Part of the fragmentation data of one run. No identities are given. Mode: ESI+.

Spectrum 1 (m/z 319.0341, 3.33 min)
244.9602 (100)
262.9716 (71)
200.9716 (42)
291.0382 (41)
234.9768 (34)
215.0234 (33)
261.0283 (26)
216.9653 (24)
273.0285 (22)
243.0174 (13)
218.9821 (13)
215.9578 (10)
136.0613 (9)
168.9809 (7)
192.1811 (6)
239.7923 (6)
217.0014 (5)
76.0408 (5)

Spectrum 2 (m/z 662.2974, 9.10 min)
244.0919 (100)
86.0967 (40)
187.0705 (27)
217.0811 (26)
201.0868 (13)
189.0864 (12)
329.1802 (12)
258.1445 (6)
199.0710 (6)
442.1553 (6)
143.1176 (6)
357.1759 (5)
159.0756 (5)
331.1217 (4)
306.1283 (4)
171.1122 (4)
240.1329 (3)
288.1178 (3)

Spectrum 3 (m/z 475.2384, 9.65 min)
86.0967 (100)
229.1176 (21)
201.1222 (19)
247.1278 (13)
183.1127 (10)
132.1013 (6)
344.1442 (5)
231.0602 (4)
72.0812 (4)
185.0555 (4)
212.0911 (3)

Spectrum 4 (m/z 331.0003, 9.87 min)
98.9842 (100)
72.0811 (51)
172.1520 (40)
171.1485 (35)
73.0845 (14)
176.9888 (9)
200.1470 (8)
199.1436 (8)
232.1733 (7)
313.0970 (5)
174.9917 (3)

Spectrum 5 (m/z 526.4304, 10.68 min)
453.3415 (100)
435.3326 (42)
74.0967 (18)
336.2288 (4)
226.1917 (4)
209.1648 (4)
210.1493 (4)
83.9526 (4)
491.6841 (3)

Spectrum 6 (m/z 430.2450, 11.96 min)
179.0367 (100)
223.0618 (41)
89.0598 (39)
385.1869 (32)
135.0106 (31)
329.1245 (19)
145.1217 (18)
66.9527 (15)
311.1140 (14)
241.0725 (13)
267.0890 (7)
66.9492 (6)
285.0984 (5)
197.0475 (5)
101.0961 (5)
83.0858 (4)
130.9387 (4)
256.9822 (4)
73.0649 (4)
121.0312 (4)
381.0221 (4)
119.0158 (3)

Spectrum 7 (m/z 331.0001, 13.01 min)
98.9842 (100)
176.9887 (7)
174.9916 (7)
67.0607 (6)

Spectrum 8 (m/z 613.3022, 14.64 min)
375.1795 (100)
305.1379 (65)
331.1532 (62)
425.1632 (57)
304.1302 (50)
613.3008 (49)
255.1561 (48)
381.1358 (45)
424.1539 (32)
261.1125 (25)
303.1227 (24)
260.1040 (21)
380.1293 (20)
211.1301 (14)
385.7732 (5)
139.0716 (5)
349.3659 (4)
281.8826 (4)
259.0972 (4)
111.0413 (4)
261.9495 (4)
462.4146 (4)

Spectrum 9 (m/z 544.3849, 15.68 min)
74.0968 (100)
415.2352 (13)
471.2964 (12)
89.0600 (5)
309.1716 (5)
275.6946 (3)
283.9108 (3)
372.9862 (3)
306.7255 (3)

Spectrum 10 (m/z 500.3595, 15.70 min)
74.0967 (100)
427.2712 (17)
371.2077 (5)
309.1717 (4)
308.3705 (3)

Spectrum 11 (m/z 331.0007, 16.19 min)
98.9842 (100)
176.9886 (11)

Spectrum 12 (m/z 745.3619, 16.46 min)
419.2050 (100)
469.1860 (81)
349.1643 (59)
348.1568 (49)
299.1830 (47)
468.1805 (43)
539.2292 (23)
347.1487 (21)
467.1717 (13)
745.3563 (13)
588.2038 (6)
184.0727 (4)
589.2057 (4)
637.4255 (4)
141.0189 (3)
497.9412 (3)
110.0711 (3)

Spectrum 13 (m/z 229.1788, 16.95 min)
109.1010 (100)
57.0341 (91)
95.0857 (65)
165.1634 (64)
229.1777 (64)
121.1007 (52)
175.1478 (51)
97.1014 (47)
183.1737 (35)
81.0702 (31)
83.0857 (30)
69.0704 (23)
123.1166 (20)
85.0651 (11)
67.0547 (9)
147.1167 (8)
67.8926 (8)
97.0651 (7)
87.0803 (7)
111.1169 (7)
119.0854 (6)
93.0700 (6)

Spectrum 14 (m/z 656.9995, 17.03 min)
98.9842 (100)
174.9915 (36)
176.9884 (19)
252.9963 (4)

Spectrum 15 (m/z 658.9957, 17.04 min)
98.9842 (100)
176.9886 (24)
174.9916 (23)
252.9968 (6)

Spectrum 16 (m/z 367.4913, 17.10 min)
77.0155 (100)
292.9493 (23)
310.9146 (22)
350.9467 (12)
98.9844 (12)
328.9242 (9)
332.9804 (8)
350.9896 (8)
79.0125 (7)
139.0148 (5)

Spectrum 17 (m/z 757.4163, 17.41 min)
481.2420 (100)
431.2603 (96)
551.2845 (56)
480.2348 (50)
601.2677 (28)
479.2263 (22)
600.2582 (20)
757.4132 (14)
184.0723 (13)
271.1499 (10)
315.1776 (5)
387.2331 (4)
227.1236 (4)
481.1744 (4)
67.8968 (4)
199.0931 (3)

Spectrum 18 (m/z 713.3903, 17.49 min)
387.2336 (100)
437.2165 (96)
507.2582 (65)
436.2080 (58)
557.2399 (35)
556.2351 (25)
435.2003 (24)
713.3878 (16)
199.0936 (8)
271.1505 (7)
111.0414 (4)
436.1520 (3)
67.8960 (3)

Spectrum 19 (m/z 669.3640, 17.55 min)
393.1902 (100)
343.2076 (96)
463.2321 (80)
392.1820 (55)
513.2141 (43)
512.2076 (26)
391.1741 (24)
669.3639 (24)
199.0935 (4)
299.1815 (4)
271.1514 (3)
155.0671 (3)
111.0418 (3)

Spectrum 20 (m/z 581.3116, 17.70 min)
375.1797 (100)
305.1375 (97)
581.3132 (60)
425.1621 (57)
304.1297 (44)
255.1557 (43)
424.1550 (33)
303.1226 (30)
349.1435 (11)
261.1122 (7)
393.1710 (5)
343.1882 (5)
305.1701 (5)
227.1243 (4)
211.1290 (4)
260.1039 (4)

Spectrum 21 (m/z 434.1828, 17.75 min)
119.0853 (100)
166.0380 (54)
120.0888 (40)
233.0742 (34)
135.0799 (25)
136.0835 (13)
121.0919 (9)
144.0248 (6)
175.0430 (5)
236.0882 (4)
69.0339 (4)
211.0602 (4)
137.0869 (4)
107.0851 (3)
169.0509 (3)

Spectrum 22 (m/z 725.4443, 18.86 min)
519.3123 (100)
569.2942 (63)
725.4437 (42)
568.2867 (35)
475.2862 (5)
271.1505 (5)

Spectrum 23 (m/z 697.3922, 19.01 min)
491.2594 (100)
541.2410 (68)
697.3939 (46)
540.2318 (37)
447.2352 (12)
185.0551 (4)
287.9935 (3)
404.0048 (3)
183.1115 (3)

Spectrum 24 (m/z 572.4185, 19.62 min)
332.2249 (100)
250.2527 (82)
318.2096 (12)
150.0219 (11)
236.2370 (9)
83.0859 (5)
277.1830 (4)
69.0705 (4)
81.0705 (4)
97.1015 (3)
124.0064 (3)

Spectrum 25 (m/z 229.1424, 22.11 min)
109.1011 (100)
229.1409 (92)
67.0546 (33)
173.1166 (28)
155.1062 (17)
57.0339 (9)
119.0852 (8)
83.0858 (7)
137.0954 (4)
95.0854 (3)

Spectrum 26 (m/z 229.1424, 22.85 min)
109.1011 (100)
229.1408 (61)
67.0547 (40)
173.1165 (29)
155.1060 (17)
57.0341 (9)
119.0854 (9)
83.0855 (6)
137.0950 (5)
95.0854 (5)

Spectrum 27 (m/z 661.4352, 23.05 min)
549.3105 (100)
493.2484 (60)
605.3726 (57)
184.0726 (25)
437.1860 (10)
57.0704 (9)
574.4412 (8)
421.2653 (5)
185.0761 (5)

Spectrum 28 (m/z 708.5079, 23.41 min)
495.2639 (100)
551.3264 (84)
129.1018 (28)
607.3875 (28)
104.0693 (20)
439.2016 (11)
507.4025 (10)
412.3595 (9)
411.3560 (7)
84.0798 (7)
663.4490 (5)
130.1053 (5)
394.3494 (5)
109.0997 (5)
147.1120 (4)
393.3455 (3)
430.3716 (3)

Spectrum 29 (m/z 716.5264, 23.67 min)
522.4862 (100)
184.0726 (53)
324.3247 (25)
306.3142 (20)
216.1950 (19)
504.4759 (10)
60.0449 (8)
81.0701 (5)
575.5011 (5)
95.0856 (5)
83.0857 (3)

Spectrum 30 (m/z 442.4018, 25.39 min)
442.4024 (100)
352.6769 (39)
353.1786 (15)
425.3752 (13)
373.1902 (6)
285.2200 (5)
299.2367 (4)
407.3643 (2)
373.6908 (2)
381.3483 (1)
95.0856 (1)

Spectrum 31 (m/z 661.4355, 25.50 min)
549.3106 (100)
493.2481 (59)
605.3728 (56)
184.0726 (26)
437.1853 (11)
57.0704 (7)
156.0321 (5)
185.0765 (5)

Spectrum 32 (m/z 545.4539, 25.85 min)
81.0701 (100)
95.0856 (98)
109.1010 (58)
545.4508 (51)
67.0546 (47)
135.1162 (46)
69.0703 (43)
121.1008 (42)
83.0859 (42)
97.1012 (39)
123.1164 (35)
93.0699 (26)
235.1292 (25)
107.0853 (23)
149.1317 (22)
471.4170 (22)
489.4286 (19)
137.1320 (19)
57.0703 (19)
55.0548 (18)
133.1007 (10)
67.8970 (7)

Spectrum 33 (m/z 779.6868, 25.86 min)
165.0903 (100)
166.0984 (69)
390.3483 (62)
303.1568 (45)
541.4247 (36)
184.0724 (28)
389.3394 (25)
151.0746 (23)
153.0908 (9)
391.3568 (9)
779.6844 (7)
198.0280 (5)
715.0921 (4)
514.4655 (4)
57.0704 (4)
544.8749 (4)
230.9422 (4)
135.1754 (4)
71.0857 (4)
96.1017 (4)

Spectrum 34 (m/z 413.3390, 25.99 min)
413.3333 (100)
301.2149 (91)
273.2209 (31)
395.3297 (26)
247.1686 (22)
229.1577 (15)
259.1670 (13)
367.3347 (10)
215.1430 (9)
71.0859 (8)
233.1532 (8)
377.3186 (8)
273.1854 (7)
57.0705 (7)
107.0851 (6)
287.2325 (5)
95.0855 (4)
353.3187 (4)
109.1013 (4)
287.2018 (3)
81.0702 (3)
159.0801 (3)

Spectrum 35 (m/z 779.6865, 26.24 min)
165.0904 (100)
390.3477 (66)
166.0982 (57)
303.1573 (54)
541.4227 (44)
389.3398 (27)
151.0744 (25)
184.0735 (14)
153.0905 (14)
779.6841 (13)
526.3992 (5)
139.0746 (5)
57.0704 (5)
97.1014 (5)
391.3569 (4)
83.0859 (4)
71.0858 (4)
179.1063 (4)
361.3457 (3)

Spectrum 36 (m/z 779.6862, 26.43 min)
165.0903 (100)
390.3478 (60)
166.0983 (53)
303.1579 (46)
389.3399 (32)
541.4202 (31)
151.0748 (24)
184.0729 (15)
779.6940 (15)
153.0902 (13)
139.0746 (8)
526.3992 (8)
97.1013 (5)
57.0704 (4)
69.0703 (4)
271.1328 (4)
288.1347 (3)

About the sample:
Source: Olleya algicola
Instrument: Q Exactive Plus
Preparation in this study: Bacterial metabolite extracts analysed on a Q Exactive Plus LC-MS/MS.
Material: bacterial metabolite extract
Setting: Wadden Sea isolate
Study: microbeMASST submission MPI Bremen
